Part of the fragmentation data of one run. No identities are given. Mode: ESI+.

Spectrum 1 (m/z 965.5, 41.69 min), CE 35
> 50 %: 673.3,715.3,803.5,531.7,655.3,532.3,654.3 | 15–50 %: 891.5,511.2,947.3,921.5,653.1,933.5,880.4,804.4,696.3,907.4,592.5,534.9,485.4,639.6 | 4–15 %: 371.7,570.8,640.9,492.5,368.4,533.1,349.3,705.1,714.2,695.1,451.4,389.0,938.1,739.9,867.2

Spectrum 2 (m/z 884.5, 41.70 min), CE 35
> 50 %: 687.0,724.4,445.3,533.3,721.5,549.4,639.2,592.3 | 15–50 %: 559.1,701.2,586.4,525.2,726.6,867.9,653.4,683.7,825.3,554.9,557.4,796.6,847.9,795.5,867.3,595.5,472.2,657.7,705.3,345.3,717.3,619.1,626.8,564.2,668.3,374.6,572.2,699.4

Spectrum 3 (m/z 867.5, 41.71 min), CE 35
> 50 %: 605.3,689.3,849.3,579.4,619.4 | 15–50 %: 523.4,690.3,779.8,737.3,443.3,429.2,515.1,767.5,539.4,357.2,432.5,648.2,533.2,691.3,469.3,829.6,580.4,665.5,606.3,453.4,811.3,831.5,499.3,572.8,736.1,666.3,577.2,647.3,607.3,551.6,455.4

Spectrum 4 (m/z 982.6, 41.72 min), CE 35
> 50 %: 844.5,925.1,656.3,567.2,896.5,964.6,920.2,843.4 | 15–50 %: 820.3,356.7,821.8,869.5,702.4,551.6,507.3,639.1,895.3,720.4,637.1,575.8,802.2,685.7,573.4,625.6,653.9,907.3,884.7,863.1,493.2,749.6,795.8,883.5,636.2,756.1,549.2,831.4

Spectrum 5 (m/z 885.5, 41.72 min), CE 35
> 50 %: 803.8,723.9,867.1,822.4,507.5 | 15–50 %: 593.4,815.6,577.3,713.4,599.4,374.4,611.5,795.1,534.3,830.5,745.5,623.3,607.2,876.8,801.2,603.5,799.3,655.4,746.7,565.1,627.4,472.0,657.7,533.1,656.7,594.1,591.4,629.7,640.3,684.8,849.2

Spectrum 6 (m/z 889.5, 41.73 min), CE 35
> 50 %: 717.4,871.4,592.1 | 15–50 %: 607.3,857.5,675.3,803.4,693.4,533.2,841.4,497.4,605.3,597.4,523.3,676.3,385.3,608.3,647.4 | 4–15 %: 551.2,633.3,543.3,563.3,524.3,467.1,443.2,459.2,527.3,457.2,549.3,373.2,705.3,581.4,513.3,829.4,619.3,579.3

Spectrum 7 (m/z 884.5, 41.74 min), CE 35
> 50 %: 865.4,549.4 | 15–50 %: 533.2,721.5,557.6,539.2,639.3,866.5,672.9,705.2,723.4,867.2,848.8,585.3,687.6,428.9,602.9,722.3,511.4,594.4,758.4,709.1,669.5,852.1,835.4,869.0,651.1,795.5,653.5,257.0,657.3,534.0,606.2,829.7,825.5,679.3

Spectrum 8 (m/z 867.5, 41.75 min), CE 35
> 50 %: 605.3,849.4,689.4,579.2,665.3,515.4,619.3,580.4,737.5 | 15–50 %: 691.4,523.3,469.2,591.1,533.3,649.3,831.3,647.4,623.1,829.3,549.4,792.9,525.1,780.3,695.3,648.2,445.3,813.2,767.3,807.6,606.1,389.8,779.5,575.4,607.5,551.2,539.4

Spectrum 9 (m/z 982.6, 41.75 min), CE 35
> 50 %: 922.5,841.5,729.5,624.4,865.4,900.9,844.2,964.7,703.3 | 15–50 %: 722.3,584.4,820.6,641.2,823.7,298.4,356.4,833.3,962.5,949.9,642.1,890.4,533.4,779.5,946.5,966.2,684.4,896.9,348.6,963.2,545.3,938.5,689.2,658.9,868.4,819.1 | 4–15 %: 358.5

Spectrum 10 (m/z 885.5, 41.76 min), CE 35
> 50 %: 553.4 | 15–50 %: 593.2,568.3,330.8,815.5,810.4,774.7,308.0,699.4,723.0,641.1,797.4,588.5,575.6,576.5,867.3,713.2,533.2,573.7,830.2,572.5,619.7 | 4–15 %: 456.2,853.5,277.2,712.6,427.5,706.2,813.3,479.1,628.6,825.5,843.9,642.1,636.2,465.5

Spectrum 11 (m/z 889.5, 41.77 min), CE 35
> 50 %: 717.4,871.4 | 15–50 %: 592.2,857.4,607.2,533.3,803.4,675.3,597.2,693.3,841.3,523.1,605.2,676.2,497.4,543.3 | 4–15 %: 524.1,647.3,385.3,563.2,459.3,549.2,719.3,608.3,633.4,467.2,551.2,581.1,759.3,443.1,705.3,619.3,527.2,373.2,457.2,829.6

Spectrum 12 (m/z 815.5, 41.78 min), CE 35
> 50 %: 523.2,533.3 | 4–15 %: 505.2,524.2,653.4

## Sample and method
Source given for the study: Arabidopsis thaliana
MS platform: LTQ-FT (Thermo Fisher Scientific)
Sample: genotype: wild-type; isolate: KDRI2022_SE20_AT0001; organism: Arabidopsis thaliana; tissue: leaf
Study: Arabidopsis thaliana leaf metabolite analysis for a software test
